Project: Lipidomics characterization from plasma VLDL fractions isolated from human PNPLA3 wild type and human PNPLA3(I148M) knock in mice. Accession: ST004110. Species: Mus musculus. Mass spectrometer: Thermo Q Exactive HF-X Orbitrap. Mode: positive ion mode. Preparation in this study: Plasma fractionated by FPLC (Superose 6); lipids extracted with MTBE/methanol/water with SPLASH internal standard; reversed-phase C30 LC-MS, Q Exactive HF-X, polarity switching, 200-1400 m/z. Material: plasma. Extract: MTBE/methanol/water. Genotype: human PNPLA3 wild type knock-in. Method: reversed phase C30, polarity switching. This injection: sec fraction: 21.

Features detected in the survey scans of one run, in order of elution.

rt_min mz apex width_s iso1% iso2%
21.12 287.1465 1.9e5 7 - -
21.12 231.4531 1.5e5 4 - -
21.14 785.6884 3.8e5 20 - -
21.14 1007.8627 2.9e5 14 - -
21.14 455.3774 2.8e5 16 - -
21.14 561.5722 2.2e5 7 - -
21.14 279.1442 1.8e5 6 - -
21.15 212.1586 2.7e5 17 - -
21.15 205.0749 2.6e5 17 - -
21.15 241.0956 2.4e5 11 - -
21.17 925.8606 4.5e5 5 - -
21.17 261.1312 3.7e5 247 - -
21.17 259.1401 3.2e5 18 - -
21.17 388.2541 2.8e5 12 - -
21.17 1071.9381 2.8e5 9 - -
21.17 272.1853 2.5e5 22 - -
21.18 241.1658 4.6e5 19 - -
21.18 569.5405 4.4e5 3 - -
21.18 498.4003 4.4e5 242 - -
21.19 870.8288 5.5e5 3 - -
21.19 203.1390 5.1e5 19 - -
21.19 265.2386 3.6e5 14 - -
21.19 248.0453 3.3e5 23 - -
21.19 283.2128 2.9e5 18 - -
21.21 344.2276 4.9e5 6 - -
21.21 255.1815 4.4e5 40 - -
21.21 279.0934 3.7e5 18 - -
21.22 474.3904 5.4e5 69 - -
21.22 713.6550 3.8e5 10 - -
21.24 603.5344 5.6e5 6 - -
21.24 350.2980 5.5e5 10 - -
21.24 223.1917 5.0e5 14 - -
21.24 363.3105 4.4e5 22 - -
21.24 924.7475 3.9e5 6 - -
21.24 617.6346 3.5e5 53 - -
21.24 231.1350 3.0e5 14 - -
21.25 729.6557 4.7e5 17 - -
21.27 922.7352 5.1e5 4 - -
21.27 280.0966 4.3e5 4 - -
21.27 301.4885 4.1e5 11 - -
21.27 905.8032 3.6e5 9 - -
21.28 857.7603 5.2e5 4 - -
21.28 227.2117 4.0e5 32 - -
21.28 235.1552 4.0e5 13 - -
21.28 214.2165 3.0e5 50 - -
21.30 686.6569 3.6e5 9 - -
21.30 201.1598 3.4e5 6 - -
21.31 212.4391 4.6e5 13 - -
21.32 212.4448 3.5e5 5 - -
21.35 746.6600 3.1e5 96 - -
21.35 325.1617 2.2e5 15 - -
21.35 215.1753 2.0e5 7 - -
21.35 204.1594 2.0e5 13 - -
21.35 327.1778 1.7e5 10 - -
21.35 271.1765 1.5e5 6 - -
21.37 921.7320 3.9e5 6 58 -
21.37 512.4162 3.9e5 242 - -
21.37 873.7746 3.4e5 11 - -
21.37 341.2663 3.3e5 16 - -
21.37 225.2024 3.3e5 4 - -
21.37 241.1294 2.5e5 16 - -
21.37 908.7663 2.1e5 3 - -
21.37 339.1775 1.8e5 9 - -
21.37 407.3349 1.7e5 12 - -
21.37 338.2175 1.6e5 4 - -
21.38 957.8331 1.9e5 4 - -
21.38 261.1961 1.8e5 8 - -
21.38 251.1255 1.7e5 5 - -
21.38 270.1425 1.7e5 10 - -
21.38 320.2558 1.6e5 7 - -
21.40 726.6118 2.1e5 15 - -
21.40 272.9697 2.1e5 13 - -
21.40 248.1242 2.1e5 19 - -
21.40 266.1966 1.9e5 10 - -
21.40 453.3256 1.7e5 13 - -
21.40 227.0703 1.7e5 16 - -
21.40 668.6180 1.6e5 5 - -
21.40 765.7191 1.6e5 11 - -
21.40 240.1453 1.5e5 12 - -
21.40 323.1828 1.4e5 7 - -
21.41 794.7010 5.0e5 5 54 -
21.41 517.2567 3.6e5 17 - -
21.41 766.7175 2.0e5 12 - -
21.41 591.5651 1.9e5 11 - -
21.41 323.1453 1.8e5 16 - -
21.41 239.0801 1.8e5 16 - -
21.41 304.1209 1.6e5 6 - -
21.41 240.1082 1.5e5 11 - -
21.41 739.7045 1.5e5 12 - -
21.41 561.5721 1.4e5 10 - -
21.43 728.6187 5.5e5 6 61 -
21.43 722.6569 4.1e5 6 - -
21.44 978.8456 4.4e5 16 - -
21.44 443.1831 2.9e5 15 - -
21.44 680.5788 2.8e5 14 - -
21.44 344.1763 2.8e5 18 - -
21.44 244.1405 1.8e5 12 - -
21.44 321.2644 1.8e5 12 - -
21.44 249.1556 1.7e5 14 - -
21.44 647.6283 1.6e5 5 - -
